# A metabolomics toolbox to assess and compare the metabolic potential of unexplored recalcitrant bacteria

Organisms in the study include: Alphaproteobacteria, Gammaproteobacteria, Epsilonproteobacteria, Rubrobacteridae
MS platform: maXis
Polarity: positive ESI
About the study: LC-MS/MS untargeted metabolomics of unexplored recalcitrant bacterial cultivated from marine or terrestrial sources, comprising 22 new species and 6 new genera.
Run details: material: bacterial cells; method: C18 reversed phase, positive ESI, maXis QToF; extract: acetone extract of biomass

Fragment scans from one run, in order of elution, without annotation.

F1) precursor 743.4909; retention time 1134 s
164.1441/8, 743.4918/999

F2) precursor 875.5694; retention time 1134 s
595.3295/8, 667.3492/6, 875.5698/999

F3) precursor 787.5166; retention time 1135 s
507.2769/5, 787.5173/999

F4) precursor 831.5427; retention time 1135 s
184.0733/11, 551.3022/7, 604.5384/11, 831.5430/999

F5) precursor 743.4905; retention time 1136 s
743.4919/999

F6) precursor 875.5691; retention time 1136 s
595.3292/11, 667.3515/5, 875.5695/999

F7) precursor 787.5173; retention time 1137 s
787.5172/999

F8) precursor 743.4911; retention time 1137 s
743.4910/999

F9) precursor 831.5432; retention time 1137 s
184.0730/6, 226.0840/5, 551.3029/8, 604.5381/9, 831.5436/999

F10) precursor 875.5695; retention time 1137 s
595.3291/9, 667.3504/6, 875.5698/999

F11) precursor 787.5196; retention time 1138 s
507.2779/6, 787.5173/999

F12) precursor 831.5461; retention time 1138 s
184.0739/10, 226.0842/6, 551.3044/7, 604.5386/15, 831.5443/999

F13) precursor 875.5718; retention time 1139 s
595.3299/11, 667.3487/6, 875.5698/999

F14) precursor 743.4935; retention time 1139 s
195.0036/7, 743.4910/999

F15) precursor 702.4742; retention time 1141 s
420.2161/211, 421.2199/43, 700.4688/273, 702.4716/999

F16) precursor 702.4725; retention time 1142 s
70.0650/21, 226.9524/23, 420.2154/201, 421.2191/34, 700.4692/115, 702.4716/999

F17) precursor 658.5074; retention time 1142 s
138.0220/346, 156.0326/999, 376.2517/534, 377.2556/105, 394.2623/286, 395.2665/61,
420.2785/169, 421.2807/48

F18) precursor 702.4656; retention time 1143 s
226.9514/26, 420.2155/229, 421.2184/49, 700.4677/29, 702.4704/999

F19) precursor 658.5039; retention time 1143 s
138.0222/360, 156.0327/999, 158.0290/41, 376.2519/460, 377.2559/102, 394.2620/252,
395.2664/60, 420.2776/144

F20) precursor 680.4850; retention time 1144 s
160.0045/109, 178.0145/468, 398.2339/614, 399.2363/158, 416.2443/999, 417.2478/227,
418.2413/51, 424.2496/549, 425.2529/132, 442.2596/454, 443.2631/123, 680.4893/344

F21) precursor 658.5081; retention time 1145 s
138.0221/349, 156.0326/999, 376.2527/442, 377.2551/98, 394.2626/265, 395.2669/55,
420.2788/127

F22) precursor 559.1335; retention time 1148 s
557.3491/91, 559.1317/999

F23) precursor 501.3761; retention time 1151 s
226.9512/52, 501.3762/999

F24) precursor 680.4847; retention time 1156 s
160.0037/87, 178.0143/430, 398.2338/560, 399.2362/126, 416.2448/999, 417.2475/221,
418.2420/55, 424.2496/442, 425.2535/130, 442.2599/408, 443.2649/83, 680.4896/310

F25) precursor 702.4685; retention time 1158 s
115.0862/23, 226.9506/16, 420.2154/199, 421.2167/37, 702.4709/999

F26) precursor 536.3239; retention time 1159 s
536.3239/999

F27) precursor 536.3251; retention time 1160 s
536.3239/999

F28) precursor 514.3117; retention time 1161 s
513.3372/77, 514.3112/999

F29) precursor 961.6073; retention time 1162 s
959.6255/37, 961.6077/999

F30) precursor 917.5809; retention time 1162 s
915.6019/89, 917.5800/999

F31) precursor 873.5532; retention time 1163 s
814.5345/46, 871.5743/93, 873.5549/999

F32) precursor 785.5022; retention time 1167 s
184.0723/44, 785.5016/999

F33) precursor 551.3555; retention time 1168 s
84.0806/368, 281.2231/82, 299.2339/727, 300.2365/132, 336.2909/292, 337.2930/81,
551.3563/999

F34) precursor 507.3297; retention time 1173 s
353.3053/907, 354.3074/210, 507.3297/999

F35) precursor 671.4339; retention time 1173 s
670.4548/78, 670.9590/85, 671.4334/999

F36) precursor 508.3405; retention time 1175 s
69.0703/42, 353.3059/999, 354.3090/252

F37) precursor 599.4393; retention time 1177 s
321.2157/262, 322.2186/53, 599.4388/999

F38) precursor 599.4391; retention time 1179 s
151.0846/14, 321.2147/264, 322.2182/52, 401.3141/12, 599.4385/999

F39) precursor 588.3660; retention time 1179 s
586.3618/42, 586.8620/48, 588.3654/999

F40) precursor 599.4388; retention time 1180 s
151.0850/14, 321.2151/286, 322.2178/56, 401.3128/16, 599.4383/999
